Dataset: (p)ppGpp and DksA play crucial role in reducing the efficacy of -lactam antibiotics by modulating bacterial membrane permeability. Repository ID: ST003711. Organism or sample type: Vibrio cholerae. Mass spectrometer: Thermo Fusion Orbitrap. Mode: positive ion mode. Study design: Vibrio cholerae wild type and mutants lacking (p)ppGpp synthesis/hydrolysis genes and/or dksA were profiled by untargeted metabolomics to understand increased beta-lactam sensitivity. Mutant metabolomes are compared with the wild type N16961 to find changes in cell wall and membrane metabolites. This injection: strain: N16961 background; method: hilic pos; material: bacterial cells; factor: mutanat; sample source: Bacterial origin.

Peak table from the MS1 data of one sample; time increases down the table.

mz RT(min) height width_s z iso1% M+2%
780.811 3.96 5.7e3 27 - - -
778.814 3.96 5.7e3 18 - - -
156.984 3.96 4.9e3 50 - - -
892.410 3.96 4.6e3 9 - - -
367.238 3.99 2.8e4 124 - - -
320.717 3.99 2.4e4 51 - - -
235.154 3.99 1.8e4 229 - - -
246.784 3.99 1.7e4 51 - - -
188.825 3.99 1.1e4 28 - - -
845.596 3.99 9.9e3 27 - - -
347.736 3.99 9.8e3 43 - - -
758.222 3.99 9.2e3 96 - - -
801.740 3.99 8.6e3 25 - - -
485.163 3.99 8.6e3 23 - - -
885.458 3.99 8.2e3 25 - - -
773.858 3.99 8.1e3 30 - - -
841.602 3.99 8.0e3 28 - - -
800.779 3.99 7.0e3 27 - - -
374.229 3.99 6.5e3 23 - - -
792.790 3.99 6.5e3 25 - - -
304.743 3.99 6.3e3 46 - - -
756.923 3.99 5.6e3 25 - - -
99.081 3.99 5.4e3 30 - - -
889.452 3.99 5.4e3 25 - - -
612.182 3.99 5.3e3 32 - - -
878.505 3.99 5.0e3 18 - - -
309.247 3.99 4.9e3 94 - - -
819.363 3.99 4.6e3 50 - - -
114.893 4.02 6.9e4 53 - - -
333.300 4.02 2.8e4 274 - - -
121.040 4.02 2.7e4 11 - - -
334.693 4.02 2.6e4 50 - - -
318.720 4.02 1.8e4 48 - - -
234.917 4.02 1.6e4 60 - - -
264.755 4.02 1.5e4 50 - - -
322.714 4.02 1.4e4 46 - - -
357.979 4.02 1.3e4 27 - - -
360.213 4.02 1.2e4 18 - - -
140.047 4.02 1.2e4 7 - - -
838.643 4.02 1.0e4 28 - - -
297.121 4.02 9.7e3 12 - - -
819.711 4.02 9.1e3 27 - - -
836.646 4.02 8.9e3 27 - - -
887.455 4.02 8.7e3 21 - - -
254.967 4.02 8.4e3 30 - - -
184.144 4.02 7.4e3 101 - - -
380.673 4.02 6.9e3 44 - - -
908.384 4.02 6.8e3 16 - - -
862.531 4.02 6.5e3 27 - - -
863.567 4.02 6.4e3 27 - - -
561.805 4.02 5.9e3 21 - - -
324.711 4.02 5.8e3 41 - - -
243.081 4.02 5.7e3 16 - - -
317.218 4.02 5.6e3 12 - - -
906.386 4.02 5.5e3 19 - - -
869.484 4.02 5.1e3 28 - - -
306.264 4.02 4.8e3 32 - - -
262.758 4.05 3.4e4 51 - - -
244.787 4.05 1.8e4 50 - - -
431.911 4.05 1.4e4 25 - - -
259.165 4.05 1.2e4 16 - - -
794.787 4.05 9.6e3 30 - - -
81.053 4.05 8.2e3 81 - - -
866.525 4.05 8.1e3 23 - - -
497.598 4.05 7.6e3 18 - - -
137.133 4.05 5.9e3 88 - - -
280.162 4.05 5.1e3 97 - - -
90.055 4.05 5.0e3 60 - - -
136.105 4.05 4.9e3 35 - - -
522.597 4.05 4.8e3 41 - - -
97.040 4.05 4.8e3 7 - - -
839.605 4.05 4.7e3 12 - - -
114.894 4.07 3.2e4 53 - - -
536.166 4.07 1.6e4 213 - - -
359.229 4.07 1.4e4 14 - - -
340.007 4.07 1.4e4 25 - - -
446.239 4.07 1.4e4 167 - - -
472.577 4.07 1.3e4 48 - - -
408.626 4.07 1.0e4 44 - - -
414.618 4.07 9.5e3 46 - - -
378.675 4.07 9.0e3 43 - - -
170.854 4.07 8.6e3 51 - - -
175.133 4.07 7.2e3 200 - - -
98.919 4.07 7.1e3 53 - - -
487.873 4.07 6.5e3 21 - - -
511.575 4.07 6.3e3 32 - - -
245.090 4.07 6.2e3 23 - - -
565.800 4.07 5.8e3 21 - - -
264.253 4.07 5.6e3 21 - - -
637.735 4.07 5.6e3 21 - - -
376.678 4.07 5.6e3 43 - - -
139.148 4.07 5.3e3 58 - - -
427.378 4.07 5.3e3 69 - - -
491.268 4.07 5.2e3 50 - - -
242.077 4.10 4.1e4 25 - - -
260.761 4.10 3.1e4 51 - - -
487.288 4.10 2.5e4 11 - - -
355.981 4.10 2.3e4 27 - - -
262.948 4.10 1.6e4 7 - - -
663.454 4.10 1.5e4 60 - - -
289.777 4.10 1.3e4 46 - - -
83.061 4.10 1.1e4 204 - - -
259.104 4.10 9.9e3 21 - - -
334.197 4.10 9.3e3 12 - - -
503.847 4.10 8.9e3 21 - - -
194.147 4.10 8.9e3 81 - - -
564.338 4.10 8.0e3 152 - - -
394.197 4.10 8.0e3 14 - - -
421.668 4.10 7.4e3 46 - - -
283.225 4.10 6.7e3 69 - - -
383.000 4.10 6.6e3 21 - - -
342.005 4.10 6.5e3 21 - - -
435.645 4.10 5.9e3 32 - - -
525.243 4.10 5.3e3 7 - - -
267.078 4.10 5.0e3 16 - - -
336.691 4.13 3.7e4 51 - - -
429.914 4.13 1.7e4 27 - - -
260.088 4.13 1.3e4 25 - - -
505.184 4.13 1.1e4 78 - - -
355.136 4.13 1.0e4 25 - - -
413.940 4.13 9.7e3 25 - - -
359.156 4.13 9.2e3 28 - - -
489.870 4.13 8.5e3 25 - - -
456.603 4.13 7.1e3 30 3 79 -
260.143 4.13 7.0e3 16 - - -
556.275 4.13 6.8e3 106 - - -
507.841 4.13 5.7e3 19 - - -
116.017 4.13 4.8e3 60 - - -
577.779 4.13 4.6e3 12 - - -
338.688 4.16 2.2e4 50 - - -
394.649 4.16 2.1e4 50 - - -
139.915 4.16 1.6e4 48 - - -
542.514 4.16 1.3e4 35 - - -
345.213 4.16 1.1e4 18 - - -
452.608 4.16 1.1e4 41 - - -
525.134 4.16 9.9e3 16 - - -
345.739 4.16 8.0e3 48 - - -
759.222 4.16 7.3e3 117 - - -
248.781 4.16 6.9e3 50 - - -
581.774 4.16 6.6e3 19 - - -
563.802 4.16 6.4e3 23 - - -
381.217 4.16 6.3e3 135 - - -
639.732 4.16 5.4e3 25 - - -
199.206 4.16 5.3e3 39 - - -
433.909 4.16 5.2e3 14 - - -
976.128 4.16 5.2e3 32 - - -
266.075 4.19 3.8e4 27 - - -
468.582 4.19 2.2e4 43 - - -
297.240 4.19 1.3e4 58 - - -
437.642 4.19 9.8e3 34 - - -
482.559 4.19 7.8e3 44 - - -
199.169 4.19 6.8e3 53 - - -
523.752 4.19 6.7e3 27 - - -
474.574 4.19 6.5e3 32 - - -
579.776 4.19 6.2e3 25 - - -
251.205 4.19 5.9e3 60 - - -
655.706 4.19 5.0e3 14 - - -
273.803 4.19 4.9e3 41 - - -
302.146 4.22 2.9e4 16 - - -
280.033 4.22 1.7e4 23 - - -
684.203 4.22 1.1e4 111 - - -
505.844 4.22 1.1e4 25 - - -
82.053 4.22 1.0e4 81 - - -
340.686 4.22 8.5e3 48 - - -
415.937 4.22 7.8e3 25 - - -
525.281 4.22 7.4e3 138 - - -
290.269 4.22 6.1e3 62 - - -
158.096 4.22 5.8e3 85 - - -
509.236 4.22 5.1e3 19 - - -
353.222 4.25 2.4e4 166 1 29 -
96.922 4.25 1.6e4 51 - - -
546.509 4.25 1.2e4 30 - - -
410.205 4.25 1.0e4 9 - - -
174.128 4.25 9.5e3 83 - - -
722.510 4.25 8.6e3 60 - - -
694.374 4.25 7.0e3 34 - - -
686.201 4.25 6.2e3 39 - - -
696.371 4.25 5.8e3 30 - - -
678.400 4.25 5.6e3 21 - - -
419.671 4.25 5.2e3 41 - - -
170.096 4.25 5.1e3 124 - - -
710.348 4.25 4.9e3 18 - - -
479.627 4.25 4.9e3 14 - - -
217.155 4.25 4.7e3 7 - - -
632.421 4.25 4.7e3 27 - - -
188.070 4.28 2.4e4 9 - - -
486.553 4.28 1.9e4 39 - - -
202.144 4.28 1.7e4 34 - - -
372.249 4.28 1.5e4 16 - - -
560.486 4.28 1.2e4 34 - - -
610.184 4.28 1.1e4 199 - - -
213.847 4.28 1.1e4 53 - - -
430.303 4.28 1.0e4 5 - - -
466.585 4.28 1.0e4 35 - - -
430.244 4.28 8.6e3 81 - - -
309.227 4.28 8.5e3 172 - - -
271.806 4.28 7.0e3 43 - - -
692.377 4.28 6.9e3 28 - - -
636.416 4.28 6.8e3 37 - - -
569.534 4.28 5.5e3 27 - - -
